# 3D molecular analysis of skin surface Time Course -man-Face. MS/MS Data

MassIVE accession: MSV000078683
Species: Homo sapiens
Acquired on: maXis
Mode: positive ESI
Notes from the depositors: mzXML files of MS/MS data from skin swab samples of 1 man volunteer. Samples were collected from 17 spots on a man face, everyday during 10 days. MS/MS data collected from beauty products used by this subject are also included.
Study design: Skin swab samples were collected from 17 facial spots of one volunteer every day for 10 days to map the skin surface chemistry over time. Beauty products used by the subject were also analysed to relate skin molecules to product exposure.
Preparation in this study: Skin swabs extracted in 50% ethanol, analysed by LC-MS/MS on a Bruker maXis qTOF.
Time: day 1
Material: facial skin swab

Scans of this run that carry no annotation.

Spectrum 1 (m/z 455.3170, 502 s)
MZ <- c(110.0574, 177.0734, 239.1928, 317.2075, 320.8691, 328.0823, 375.4324, 413.2653, 452.2534, 452.4524, 453.3165)
relInt <- c(351, 1000, 579, 403, 561, 105, 754, 596, 649, 526, 491)

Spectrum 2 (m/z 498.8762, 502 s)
MZ <- c(214.2419, 226.9525, 294.9334, 296.0899, 362.9259, 420.0497, 430.9160, 455.6799, 480.3058, 491.7181, 495.3317, 495.8355, 496.2953, 496.3405)
relInt <- c(207, 1000, 167, 187, 415, 215, 159, 236, 224, 203, 415, 598, 236, 582)

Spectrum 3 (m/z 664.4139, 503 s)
MZ <- c(149.0948, 165.0897, 226.8945, 302.6982, 348.1868, 385.2912, 456.8358, 594.3768, 598.1676, 616.7388, 627.5660, 635.4233, 661.7592, 661.9301)
relInt <- c(466, 466, 432, 432, 489, 421, 421, 398, 409, 477, 409, 455, 1000, 636)

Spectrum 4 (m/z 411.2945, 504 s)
MZ <- c(121.1038, 162.0884, 273.1902, 277.9014, 285.3495, 353.2896, 363.2006, 371.1675, 375.2662, 379.2867, 408.3113, 409.2368, 409.3576, 409.3898)
relInt <- c(654, 693, 808, 481, 577, 558, 962, 943, 173, 769, 750, 1000, 596, 693)

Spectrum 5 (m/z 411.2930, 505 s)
MZ <- c(104.1181, 133.1000, 191.1793, 213.1654, 218.1958, 225.2280, 275.1811, 396.4269, 409.2405, 409.3943)
relInt <- c(673, 500, 808, 712, 634, 750, 673, 693, 1000, 385)

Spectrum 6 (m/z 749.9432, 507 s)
MZ <- c(248.9439, 291.2270, 293.1867, 362.9173, 407.1391, 479.8708, 502.8771, 548.4809, 684.0747, 684.4965, 723.1436, 746.7107, 747.4858, 747.4952)
relInt <- c(460, 360, 460, 350, 470, 410, 490, 550, 370, 410, 410, 470, 1000, 820)

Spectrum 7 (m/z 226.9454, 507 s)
MZ <- c(85.8775, 98.9606, 121.1044, 158.9648, 195.0967, 209.1866, 225.1185)
relInt <- c(383, 372, 489, 1000, 277, 372, 394)

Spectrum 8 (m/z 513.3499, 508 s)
MZ <- c(173.1500, 174.1493, 185.1409, 214.1614, 226.9498, 231.1949, 255.1597, 297.2156, 369.2701, 378.9286, 387.2687, 427.3110, 485.3505, 487.3233)
relInt <- c(688, 606, 918, 803, 656, 738, 623, 721, 738, 672, 590, 672, 623, 1000)

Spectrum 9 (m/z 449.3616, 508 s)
MZ <- c(178.9916, 195.0800, 226.9403, 381.3109, 382.3104, 446.7657, 447.3801)
relInt <- c(1000, 877, 673, 694, 735, 939, 673)

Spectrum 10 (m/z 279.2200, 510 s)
MZ <- c(149.0222, 198.9458, 219.2086, 229.9966, 232.8669, 277.1448, 277.1767)
relInt <- c(343, 431, 412, 255, 59, 510, 1000)

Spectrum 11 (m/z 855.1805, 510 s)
MZ <- c(242.9199, 284.1245, 422.8698, 430.2524, 447.1136, 506.2164, 581.5413, 718.8571, 770.8542, 789.4324, 841.9545, 851.5684, 852.6069, 853.5369)
relInt <- c(723, 648, 796, 1000, 741, 704, 778, 723, 723, 741, 685, 685, 908, 741)

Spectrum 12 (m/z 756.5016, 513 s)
MZ <- c(166.1192, 174.9976, 226.9514, 388.0226, 613.1158, 641.4173, 688.9376, 692.8455, 709.1068, 725.9374, 737.4638, 750.0237, 753.5490, 754.5656)
relInt <- c(556, 455, 1000, 455, 404, 404, 546, 414, 525, 364, 485, 354, 364, 505)

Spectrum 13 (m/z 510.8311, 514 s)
MZ <- c(139.0064, 150.8768, 175.0322, 226.9564, 249.2042, 253.1028, 281.1663, 289.2295, 309.9966, 310.9224, 371.2448, 398.2481, 478.2235, 509.2835)
relInt <- c(613, 661, 1000, 629, 629, 597, 887, 581, 613, 742, 565, 532, 581, 822)

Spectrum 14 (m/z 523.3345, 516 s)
MZ <- c(163.0075, 226.1493, 347.2859, 359.7581, 413.8165, 420.7280, 456.8286, 488.3134, 488.3618, 488.8193, 520.9836, 521.2608)
relInt <- c(556, 741, 759, 759, 556, 370, 704, 704, 759, 1000, 648, 185)

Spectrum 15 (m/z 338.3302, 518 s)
MZ <- c(97.1008, 121.1063, 135.1150, 156.1336, 163.1435, 165.1643, 183.2122, 226.2134, 241.2323, 254.2601, 268.2650, 303.3061, 321.3151, 322.3210)
relInt <- c(227, 223, 232, 257, 395, 322, 266, 554, 240, 227, 485, 455, 1000, 558)

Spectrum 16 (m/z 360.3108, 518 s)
MZ <- c(158.9650, 160.1235, 181.1839, 203.2102, 226.9514, 293.1252, 355.7264, 358.2459, 358.3664)
relInt <- c(900, 189, 244, 600, 1000, 356, 155, 544, 389)

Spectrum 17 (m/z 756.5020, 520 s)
MZ <- c(107.0904, 251.9748, 252.8665, 365.1515, 435.1725, 449.3866, 505.4977, 635.8389, 712.3802, 721.4877, 724.4364, 725.4438, 745.5366, 754.9829)
relInt <- c(614, 600, 629, 1000, 671, 614, 800, 629, 786, 586, 571, 729, 686, 643)

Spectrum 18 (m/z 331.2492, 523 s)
MZ <- c(121.1065, 193.1913, 290.1516, 315.1170, 329.1766, 329.2416)
relInt <- c(933, 100, 550, 516, 783, 1000)

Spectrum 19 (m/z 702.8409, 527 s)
MZ <- c(90.9347, 158.9632, 218.0571, 226.9527, 357.1867, 362.9269, 363.9364, 430.9128, 498.9305, 499.9116, 564.3937, 566.8893, 652.8695, 699.9858)
relInt <- c(141, 172, 203, 248, 169, 241, 145, 1000, 224, 155, 145, 328, 179, 307)

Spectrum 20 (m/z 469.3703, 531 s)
MZ <- c(176.0260, 226.9454, 288.9649, 294.1372, 295.1485, 387.2508, 406.3148, 461.9290, 466.2294, 466.8958, 467.2221, 467.3069)
relInt <- c(782, 273, 673, 91, 491, 1000, 346, 509, 382, 491, 636, 655)

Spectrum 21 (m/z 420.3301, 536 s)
MZ <- c(113.0465, 121.9507, 182.8644, 216.9156, 217.9398, 226.9425, 314.8861, 352.8969, 378.2963, 397.3781, 417.1013, 417.2639, 417.5079, 418.2524)
relInt <- c(961, 667, 589, 686, 628, 373, 373, 235, 1000, 549, 432, 608, 412, 882)

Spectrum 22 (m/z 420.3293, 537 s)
MZ <- c(216.9218, 226.9519, 233.9614, 235.0800, 239.9139, 279.8496, 331.0598, 352.8938, 353.2678, 379.2564, 400.2644, 417.3419, 418.3835)
relInt <- c(448, 603, 1000, 672, 776, 103, 259, 534, 586, 534, 345, 414, 448)

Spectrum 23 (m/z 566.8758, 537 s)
MZ <- c(128.1444, 158.9642, 226.9505, 227.0959, 227.9605, 294.9337, 362.9285, 430.9171, 431.9196, 432.9272, 498.8997, 499.5213, 563.3698, 563.8375)
relInt <- c(144, 246, 333, 141, 132, 384, 1000, 499, 207, 135, 201, 189, 240, 168)

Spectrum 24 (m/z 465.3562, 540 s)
MZ <- c(158.9643, 226.9496, 242.9134, 277.1028, 328.2555, 399.2137, 423.0207, 430.9044, 431.2846, 433.3040, 463.2397, 463.2783, 463.3596)
relInt <- c(700, 1000, 833, 167, 616, 633, 833, 400, 583, 367, 233, 667, 616)

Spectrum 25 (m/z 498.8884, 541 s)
MZ <- c(158.9662, 159.9729, 226.9524, 227.9480, 227.9705, 270.2262, 294.9380, 295.9339, 322.1127, 362.9268, 429.2637, 430.9155, 437.1967, 465.2489)
relInt <- c(149, 85, 1000, 96, 116, 109, 182, 118, 90, 230, 83, 212, 83, 92)

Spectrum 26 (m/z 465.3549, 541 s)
MZ <- c(227.0579, 227.2799, 283.1668, 362.9336, 399.9955, 430.9023, 460.7650, 463.2984)
relInt <- c(239, 435, 413, 913, 370, 826, 870, 1000)

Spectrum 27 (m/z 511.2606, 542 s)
MZ <- c(91.0550, 142.9388, 144.9291, 242.9363, 247.2299, 269.8697, 308.8846, 411.2146, 441.3001, 466.8300, 466.9763, 478.2518, 492.4934, 509.2544)
relInt <- c(290, 1000, 634, 206, 397, 275, 260, 260, 687, 267, 359, 321, 244, 237)

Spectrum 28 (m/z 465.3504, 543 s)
MZ <- c(158.9698, 171.2222, 226.9556, 264.1322, 383.2987, 389.2680, 401.8474, 408.1197, 421.3000, 430.9218, 441.8772, 460.6868, 463.2555, 463.3006)
relInt <- c(625, 417, 1000, 556, 361, 417, 278, 250, 569, 514, 764, 264, 569, 167)

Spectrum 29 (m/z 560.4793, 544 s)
MZ <- c(221.1247, 226.9426, 291.1141, 323.1046, 362.9276, 370.3781, 417.9636, 430.9122, 510.8426, 511.9182, 523.2835, 538.7253, 557.4089, 558.5513)
relInt <- c(311, 336, 285, 445, 344, 285, 395, 328, 336, 428, 344, 361, 353, 1000)

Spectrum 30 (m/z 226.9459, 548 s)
MZ <- c(108.0807, 158.9643, 160.9933, 182.8888, 211.1015, 225.1146)
relInt <- c(224, 1000, 179, 151, 184, 235)

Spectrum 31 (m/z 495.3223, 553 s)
MZ <- c(157.1751, 226.9528, 228.9590, 294.2400, 294.9466, 309.1594, 362.9278, 363.9295, 427.3008, 430.8987, 480.8773, 488.0529, 493.2153, 493.2481)
relInt <- c(129, 1000, 191, 196, 325, 167, 325, 196, 163, 392, 234, 153, 215, 167)

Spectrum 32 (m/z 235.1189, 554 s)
MZ <- c(85.0880, 163.5240, 196.3858, 227.6638)
relInt <- c(1000, 102, 755, 837)

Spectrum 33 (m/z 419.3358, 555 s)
MZ <- c(196.9105, 226.9616, 229.0804, 326.9669, 414.8909, 416.7863, 417.1074, 417.1846, 417.2456, 417.3353, 417.4367)
relInt <- c(500, 978, 739, 869, 370, 783, 1000, 891, 304, 674, 609)

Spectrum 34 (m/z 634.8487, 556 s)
MZ <- c(130.1462, 158.9652, 188.0253, 198.7971, 226.9508, 228.9625, 362.9286, 363.9207, 370.3676, 430.9145, 431.9255, 498.9037, 565.5029, 632.7423)
relInt <- c(214, 791, 214, 224, 832, 224, 750, 286, 230, 1000, 398, 322, 214, 561)

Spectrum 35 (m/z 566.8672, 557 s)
MZ <- c(158.9640, 223.8206, 226.9518, 228.1289, 326.1676, 352.3184, 362.9281, 363.9228, 364.9273, 429.3279, 430.9137, 498.9044, 546.5244, 564.3298)
relInt <- c(575, 185, 1000, 201, 170, 205, 533, 151, 162, 216, 606, 440, 151, 182)

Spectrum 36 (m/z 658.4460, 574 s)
MZ <- c(158.9593, 214.1530, 226.9522, 243.1832, 244.1838, 252.8938, 255.1523, 272.1888, 289.2417, 362.9243, 371.2448, 496.3324, 655.5929, 656.4207)
relInt <- c(553, 1000, 430, 430, 421, 412, 447, 404, 474, 404, 430, 412, 430, 702)

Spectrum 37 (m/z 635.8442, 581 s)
MZ <- c(158.9652, 226.9512, 227.9520, 294.9363, 300.1942, 337.1834, 362.8816, 362.9302, 430.9143, 431.9171, 432.9076, 498.9000, 566.8985, 600.4504)
relInt <- c(354, 683, 186, 197, 175, 193, 190, 737, 1000, 299, 365, 489, 266, 168)

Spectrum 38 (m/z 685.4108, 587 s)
MZ <- c(185.1276, 214.1787, 226.9502, 243.1780, 243.9458, 251.1627, 274.1794, 289.2405, 301.2228, 391.1675, 553.0827, 584.5078, 683.4202, 683.4878)
relInt <- c(726, 1000, 677, 903, 823, 662, 662, 662, 758, 936, 677, 677, 726, 952)

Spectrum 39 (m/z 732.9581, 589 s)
MZ <- c(187.0854, 226.9479, 430.9160, 432.9454, 566.8683, 697.4728, 698.0248, 698.4876, 698.9924, 699.4882, 699.9824, 708.4752, 711.0363, 730.5898)
relInt <- c(141, 183, 136, 134, 139, 134, 136, 1000, 969, 482, 152, 131, 178, 167)

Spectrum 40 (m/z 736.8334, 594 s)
MZ <- c(124.1194, 135.0534, 158.9654, 226.9517, 362.9243, 430.9138, 498.9074, 634.8754, 639.5533, 691.4681, 698.9946, 699.4904, 702.8679, 703.8767)
relInt <- c(252, 242, 894, 919, 520, 1000, 586, 737, 242, 278, 288, 505, 995, 252)

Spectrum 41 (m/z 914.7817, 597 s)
MZ <- c(226.9557, 242.9099, 243.9378, 256.9673, 294.9366, 298.9114, 363.9269, 430.9150, 560.8018, 645.8054, 646.8218, 782.8244, 845.4266, 893.7898)
relInt <- c(1000, 347, 372, 306, 314, 479, 331, 446, 339, 339, 397, 314, 388, 397)
